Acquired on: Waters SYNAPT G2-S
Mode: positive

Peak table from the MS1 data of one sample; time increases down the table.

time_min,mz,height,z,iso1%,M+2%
7.09,517.704,6.4e2,2,49,-
7.09,520.339,5.5e2,-,-,-
7.10,768.116,1.1e3,-,-,-
7.14,140.023,7.5e2,-,-,-
7.15,136.083,7.3e2,-,-,-
7.15,280.115,6.4e2,-,-,-
7.18,83.017,5.1e2,-,-,-
7.20,564.362,7.5e2,1,47,-
7.31,608.385,6.3e2,1,28,-
7.32,759.221,5.8e2,-,-,-
7.37,768.110,1.2e3,1,28,-
7.39,652.410,6.4e2,-,-,-
7.41,433.612,5.2e2,-,-,-
7.41,384.578,7.6e2,-,-,-
7.52,455.235,1.6e3,1,15,-
7.56,1000.450,9.0e2,-,-,-
7.57,339.193,6.8e2,-,-,-
7.58,280.114,6.2e2,-,-,-
7.59,1000.791,9.1e2,3,113,-
7.60,1006.796,5.7e2,-,-,-
7.61,384.575,7.7e2,-,-,-
7.64,428.051,1.3e3,-,-,-
7.67,280.117,6.0e2,-,-,-
7.71,1001.119,6.0e2,-,-,-
7.73,769.114,5.6e2,-,-,-
7.75,978.458,6.9e2,-,-,-
7.80,266.191,1.7e3,-,-,-
7.81,182.211,9.8e3,1,16,-
7.81,226.201,1.2e3,-,-,-
7.85,210.206,7.7e2,-,-,-
7.85,269.241,6.7e2,-,-,-
7.87,124.045,9.5e2,-,-,-
7.88,1078.890,1.0e3,-,-,-
7.91,252.216,4.8e2,-,-,-
8.01,425.225,8.7e2,-,-,-
8.04,184.190,1.5e3,-,-,-
8.04,171.170,4.9e2,-,-,-
8.10,769.113,6.0e2,-,-,-
8.11,611.303,5.3e2,-,-,-
8.14,483.264,5.2e2,-,-,-
8.21,991.455,8.6e2,-,-,-
8.21,999.115,6.8e2,3,109,-
8.21,280.114,5.2e2,-,-,-
8.22,994.212,9.5e2,2,121,-
8.22,384.578,9.3e2,-,-,-
8.22,447.627,8.8e2,-,-,-
8.22,380.133,5.8e2,-,-,-
8.26,994.469,1.1e3,-,-,-
8.27,992.470,1.1e3,-,-,-
8.30,140.023,6.7e2,-,-,-
8.34,625.318,2.7e3,-,-,-
8.36,183.215,6.1e2,-,-,-
8.40,367.224,1.2e3,-,-,-
8.46,943.544,5.0e2,-,-,-
8.47,280.115,5.8e2,-,-,-
8.51,236.187,9.5e2,-,-,-
8.64,610.202,6.7e2,-,-,-
8.69,124.045,8.1e2,-,-,-
8.72,667.334,6.9e2,-,-,-
8.75,597.324,1.2e3,-,-,-
8.76,759.218,1.1e3,-,-,-
8.77,769.110,1.3e3,-,-,-
8.87,653.347,1.8e3,1,35,-
8.89,140.023,6.9e2,-,-,-
8.90,461.641,2.3e3,-,-,-
8.93,922.234,3.1e3,1,35,-
8.93,124.045,5.4e2,-,-,-
8.94,1138.301,5.7e2,-,-,-
8.94,462.143,8.8e2,-,-,-
8.97,397.213,5.6e2,-,-,-
8.98,212.221,1.9e3,-,-,-
9.00,337.262,1.3e3,-,-,-
9.00,315.281,6.0e2,-,-,-
9.02,611.339,6.9e2,-,-,-
9.07,653.347,7.7e2,-,-,-
9.08,759.219,1.0e3,-,-,-
9.09,124.045,6.4e2,-,-,-
9.20,769.111,1.1e3,-,-,-
9.20,395.253,1.7e3,-,-,-
9.22,280.115,6.4e2,-,-,-
9.25,212.221,8.5e2,-,-,-
9.26,383.236,8.0e2,-,-,-
9.27,759.217,9.0e2,-,-,-
9.27,1143.558,7.4e2,-,-,-
9.28,399.230,1.3e3,-,-,-
9.29,335.236,5.7e2,-,-,-
9.29,922.233,1.5e3,-,-,-
9.29,140.023,5.0e2,-,-,-
9.31,625.354,7.2e2,-,-,-
9.34,950.265,7.5e2,-,-,-
9.41,609.324,4.8e3,1,30,11
9.44,517.699,1.1e3,-,-,-
9.44,625.296,9.1e2,-,-,-
9.45,604.370,6.8e2,-,-,-
9.49,759.218,6.8e2,-,-,-
9.54,385.251,1.5e3,-,-,-
9.54,335.234,7.4e2,-,-,-
9.54,514.677,5.4e2,-,-,-
9.57,341.241,4.9e2,-,-,-
9.61,950.265,7.9e3,1,42,15
9.61,475.657,7.6e3,2,36,-
9.61,769.112,1.1e3,-,-,-
9.61,972.249,8.9e2,-,-,-
9.61,183.195,5.9e2,-,-,-
9.63,385.079,1.2e3,2,41,-
9.63,343.244,5.6e2,-,-,-
9.70,226.236,9.4e2,-,-,-
9.72,345.290,1.7e3,-,-,-
9.72,367.271,1.2e3,-,-,-
9.72,623.339,5.5e2,-,-,-
9.76,889.986,5.7e2,-,-,-
9.82,952.272,6.1e2,-,-,-
9.82,329.295,5.5e2,-,-,-
9.85,240.252,2.7e4,1,15,-
9.85,365.292,1.9e4,1,19,-
9.85,343.311,1.1e4,1,15,-
9.85,381.265,7.4e3,1,19,7
9.85,707.557,1.5e3,-,-,-
9.85,140.023,4.8e2,-,-,-
9.93,301.302,5.5e3,-,-,-
10.03,511.194,5.8e2,-,-,-
10.20,194.138,5.1e2,-,-,-
10.23,367.271,5.3e2,-,-,-
10.26,1020.347,5.9e2,-,-,-
10.31,978.293,6.9e3,1,39,-
10.31,489.671,5.1e3,2,53,-
10.31,341.111,6.3e2,-,-,-
10.35,885.532,5.1e2,-,-,-
10.38,376.273,2.3e3,1,29,-
10.44,770.103,5.7e2,-,-,-
10.47,502.678,1.0e4,2,37,-
10.47,1004.308,1.0e4,1,48,-
10.47,1026.282,1.1e3,1,37,-
10.47,497.345,5.7e2,-,-,-
10.47,521.652,5.0e2,-,-,-
10.53,327.253,7.6e2,-,-,-
10.53,518.706,7.6e2,-,-,-
10.53,343.245,4.9e2,-,-,-
10.56,437.298,8.4e2,-,-,-
10.59,509.351,5.2e2,-,-,-
10.59,513.666,4.9e2,-,-,-
10.66,541.274,1.8e3,1,43,-
10.66,563.255,1.1e3,-,-,-
10.66,980.293,8.1e2,1,30,-
10.69,421.300,7.5e2,-,-,-
10.69,518.700,6.8e2,-,-,-
10.69,327.250,6.7e2,-,-,-
10.69,950.264,5.7e2,1,57,-
10.74,1030.320,1.1e4,1,43,18
10.74,268.282,9.3e3,1,15,-
10.74,515.684,9.2e3,2,41,-
10.74,371.341,5.2e3,1,20,-
10.74,1052.303,1.2e3,-,-,-
10.74,1035.366,7.0e2,-,-,-
10.74,534.655,5.0e2,-,-,-
10.78,393.321,4.3e3,1,29,-
10.78,523.362,5.5e2,1,41,-
10.78,263.255,5.4e2,-,-,-
10.78,1074.280,5.3e2,-,-,-
10.78,627.531,5.3e2,-,-,-
10.88,329.332,2.3e3,-,-,-
10.88,518.707,5.7e2,-,-,-
10.93,523.265,1.2e3,-,-,-
10.96,599.498,7.4e2,-,-,-
10.99,337.120,9.5e2,-,-,-
11.06,429.051,7.4e2,-,-,-
11.06,601.522,7.1e2,-,-,-
11.09,229.105,4.0e3,-,-,-
11.09,1028.306,1.5e3,1,54,-
11.09,499.361,6.2e2,-,-,-
11.15,503.685,1.2e4,2,37,-
11.15,1006.321,1.1e4,1,44,16
11.15,566.734,1.8e3,2,53,-
11.15,1028.295,1.6e3,1,52,-
11.15,261.145,9.5e2,-,-,-
11.15,397.301,7.1e2,-,-,-
11.15,239.256,6.7e2,-,-,-
11.15,1132.415,6.4e2,-,-,-
11.15,1050.281,5.1e2,-,-,-
11.18,541.274,1.2e3,-,-,-
11.21,288.271,7.3e2,-,-,-
11.21,1053.300,6.2e2,-,-,-
11.21,518.701,5.5e2,-,-,-
11.25,505.187,6.2e2,-,-,-
11.28,279.250,1.4e3,-,-,-
11.28,329.266,1.1e3,-,-,-
11.40,523.265,9.3e2,-,-,-
11.40,187.165,7.2e2,-,-,-
11.40,688.155,6.7e2,-,-,-
11.43,329.333,1.0e3,-,-,-
11.50,297.259,8.4e2,-,-,-
11.50,371.174,5.4e2,-,-,-
11.50,327.095,5.2e2,-,-,-
11.55,512.194,1.3e3,-,-,-
11.55,516.688,4.9e2,-,-,-
11.59,385.079,2.8e3,-,-,-
11.59,569.303,1.7e3,1,35,-
11.59,1023.337,1.2e3,-,-,-
11.59,770.113,6.3e2,-,-,-
11.59,304.320,5.6e2,-,-,-
11.62,591.283,1.5e3,-,-,-
11.62,513.377,1.4e3,-,-,-
11.62,1043.318,1.4e3,1,65,19
11.65,510.693,2.2e4,2,50,-
11.65,1021.339,1.2e4,-,-,-
11.65,768.109,6.3e3,-,-,-
11.65,479.283,2.3e3,1,27,-
11.65,411.315,1.7e3,1,24,-
11.65,341.281,1.4e3,-,-,-
11.65,459.189,1.2e3,-,-,-
11.65,253.271,1.0e3,-,-,-
11.65,319.300,9.9e2,-,-,-
11.65,1064.298,9.2e2,-,-,-
11.65,421.234,8.2e2,-,-,-
11.65,1032.330,7.9e2,1,36,-
11.65,151.118,5.9e2,-,-,-
11.65,1058.282,5.3e2,-,-,-
11.65,576.508,5.0e2,-,-,-
11.69,443.213,8.6e2,-,-,-
11.69,521.676,7.5e2,2,85,-
11.69,230.109,5.6e2,-,-,-
11.69,593.336,5.4e2,-,-,-
11.69,515.354,5.0e2,-,-,-
11.72,1042.315,3.7e3,-,-,-
11.72,529.664,9.1e2,2,50,-
11.72,159.079,8.2e2,-,-,-
11.77,296.312,1.7e3,-,-,-
11.77,399.370,1.2e3,-,-,-
11.77,487.236,7.7e2,-,-,-
11.77,401.277,6.9e2,-,-,-
11.77,459.185,6.8e2,-,-,-
11.77,1008.308,4.9e2,-,-,-
11.81,1020.336,2.6e4,-,-,-
11.81,1022.338,4.6e3,-,-,-
11.81,385.304,2.8e3,1,17,-
11.81,523.306,2.4e3,1,31,-
11.81,363.325,2.3e3,-,-,-
11.81,595.317,1.9e3,-,-,-
11.81,882.286,9.1e2,-,-,-
11.81,265.271,6.2e2,-,-,-
11.81,770.104,5.3e2,-,-,-
11.84,429.329,2.3e3,-,-,-
11.84,567.330,1.6e3,1,27,-
11.84,617.299,1.6e3,1,48,-
11.84,407.348,1.2e3,-,-,-
11.84,551.293,1.0e3,1,32,-
11.84,573.274,9.2e2,-,-,-
11.84,1065.297,5.4e2,-,-,-
11.87,936.541,1.2e3,-,-,-
11.87,487.239,6.4e2,-,-,-
11.87,909.507,5.2e2,-,-,-
11.87,1023.355,5.1e2,-,-,-
11.90,892.516,1.4e3,1,77,-
11.90,468.396,1.3e3,-,-,-
11.90,365.149,7.6e2,-,-,-
11.90,408.351,6.5e2,-,-,-
11.90,345.258,6.0e2,-,-,-
11.90,523.478,5.9e2,1,47,-
11.90,321.257,5.7e2,-,-,-
11.90,451.371,5.6e2,-,-,-
11.94,848.496,1.6e3,1,58,-
11.94,473.353,9.2e2,1,36,-
11.94,980.562,5.3e2,-,-,-
11.99,804.472,1.3e3,1,44,-
11.99,512.420,1.2e3,1,35,-
11.99,280.114,7.7e2,-,-,-
11.99,812.523,7.0e2,-,-,-
12.03,399.262,4.1e3,1,28,-
12.03,577.308,1.4e3,-,-,-
12.03,600.469,9.5e2,-,-,-
12.03,488.365,9.1e2,-,-,-
12.03,427.316,7.8e2,-,-,-
12.03,383.290,7.8e2,-,-,-
12.03,421.243,6.9e2,-,-,-
12.03,760.451,5.3e2,1,51,-
12.03,105.054,5.3e2,-,-,-
12.06,621.331,4.3e3,1,37,11
12.06,335.141,2.2e3,-,-,-
12.09,556.446,1.1e3,1,28,-
12.09,611.351,7.9e2,-,-,-
12.09,910.528,5.5e2,-,-,-
12.09,247.261,5.0e2,-,-,-
12.12,643.311,2.3e3,1,31,-
12.12,385.578,1.2e3,-,-,-
12.12,1032.323,5.8e2,-,-,-
12.12,643.521,5.4e2,-,-,-
12.12,529.189,5.1e2,-,-,-
12.12,325.228,4.9e2,-,-,-
12.16,136.082,1.4e3,-,-,-
12.16,599.288,1.0e3,-,-,-
12.16,444.341,9.0e2,-,-,-
12.16,479.280,8.2e2,-,-,-
12.16,410.038,6.4e2,-,-,-
12.16,523.361,6.4e2,-,-,-
12.16,304.316,6.2e2,-,-,-
12.16,1079.309,5.9e2,-,-,-
12.16,271.171,5.8e2,-,-,-
12.16,336.144,5.5e2,-,-,-
12.16,471.337,5.2e2,-,-,-
12.16,308.108,4.8e2,-,-,-
12.21,528.398,8.1e2,-,-,-
12.21,322.324,5.6e2,-,-,-
12.21,629.334,5.2e2,-,-,-
12.25,1056.330,4.2e3,1,54,20
12.25,769.111,1.9e3,1,37,-
12.25,267.286,1.3e3,-,-,-
12.25,892.524,8.7e2,-,-,-
12.25,596.320,8.3e2,-,-,-
12.25,577.524,7.5e2,-,-,-
12.25,850.499,5.0e2,-,-,-
12.28,1034.350,4.5e4,1,43,17
12.28,384.577,9.8e3,-,-,-
12.28,428.047,5.6e3,1,15,-
12.28,425.331,2.4e3,1,33,-
12.28,661.369,8.8e2,-,-,-
12.28,413.305,6.2e2,-,-,-
12.28,1072.300,5.7e2,1,73,-
12.31,517.700,3.6e4,2,45,-
12.31,508.008,2.4e3,1,14,-
12.31,625.302,2.3e3,-,-,-
12.31,527.392,2.1e3,1,38,-
12.31,1078.306,1.2e3,-,-,-
12.31,641.276,8.5e2,-,-,-
12.31,536.671,8.4e2,2,59,-
12.31,281.265,7.5e2,-,-,-
12.31,573.277,6.1e2,-,-,-
12.31,647.344,5.8e2,-,-,-
12.31,710.128,5.6e2,-,-,-
12.31,592.060,5.0e2,-,-,-
12.35,604.326,1.0e3,-,-,-
12.35,528.686,7.2e2,-,-,-
12.35,607.349,6.9e2,-,-,-
12.35,383.294,6.2e2,-,-,-
12.40,566.732,2.8e3,2,58,-
12.40,1132.414,2.5e3,1,54,22
12.40,475.655,8.4e2,-,-,-
12.40,858.499,5.2e2,-,-,-
12.43,149.044,2.5e3,-,-,-
12.43,583.326,6.4e2,-,-,-
12.43,600.462,5.8e2,-,-,-
12.43,649.506,5.4e2,-,-,-
12.47,332.347,4.9e3,-,-,-
12.47,577.307,1.8e3,1,25,21
12.47,444.344,9.4e2,-,-,-
12.47,91.073,6.7e2,-,-,-
12.47,899.502,5.6e2,-,-,-
12.47,832.492,4.8e2,-,-,-
12.50,836.522,8.0e2,1,50,-
12.50,504.186,6.0e2,-,-,-
12.50,644.311,5.3e2,-,-,-
12.50,884.512,5.1e2,-,-,-
12.50,766.519,5.0e2,-,-,-
12.50,786.510,4.9e2,-,-,-
12.53,738.486,6.5e2,-,-,-
12.53,926.517,6.3e2,-,-,-
12.53,689.153,6.1e2,-,-,-
12.53,723.487,5.2e2,-,-,-
12.57,402.369,8.0e2,-,-,-
12.57,284.284,6.3e2,-,-,-
12.57,689.144,5.6e2,-,-,-
12.62,453.292,5.8e2,-,-,-
12.65,597.333,5.0e3,-,-,-
12.65,619.314,1.4e3,1,46,-
12.65,499.360,1.2e3,-,-,-
12.65,439.350,7.6e2,-,-,-
12.65,639.496,7.2e2,-,-,-
12.65,923.495,6.8e2,-,-,-
12.65,546.400,5.8e2,-,-,-
12.65,664.452,5.2e2,-,-,-
12.69,603.321,2.6e3,-,-,-
12.69,925.518,1.0e3,-,-,-
12.69,350.270,5.9e2,-,-,-
12.69,810.524,5.0e2,-,-,-
12.72,284.349,1.4e4,-,-,-
12.72,909.525,1.3e3,-,-,-
12.72,587.503,1.0e3,-,-,-
12.72,927.710,7.8e2,-,-,-
12.72,680.446,6.3e2,-,-,-
12.72,634.451,6.1e2,-,-,-
12.75,585.487,2.0e3,1,40,-
12.79,642.513,1.2e3,-,-,-
12.79,883.514,9.7e2,1,53,-
12.79,347.332,5.6e2,-,-,-
12.79,628.475,5.2e2,-,-,-
12.79,372.361,5.1e2,-,-,-
12.84,391.354,8.4e2,-,-,-
12.84,551.336,6.9e2,-,-,-
12.84,902.516,5.0e2,-,-,-
12.88,579.323,3.7e3,-,-,-
12.88,333.350,1.6e3,-,-,-
12.88,647.499,1.3e3,-,-,-
12.88,601.304,1.2e3,-,-,-
12.88,784.496,5.4e2,-,-,-
12.88,929.699,5.3e2,-,-,-
12.91,623.382,8.9e2,-,-,-
12.91,738.496,8.6e2,1,49,-
12.91,813.523,6.9e2,-,-,-
12.91,435.379,6.0e2,-,-,-
12.91,281.266,5.5e2,-,-,-
12.91,801.496,5.4e2,-,-,-
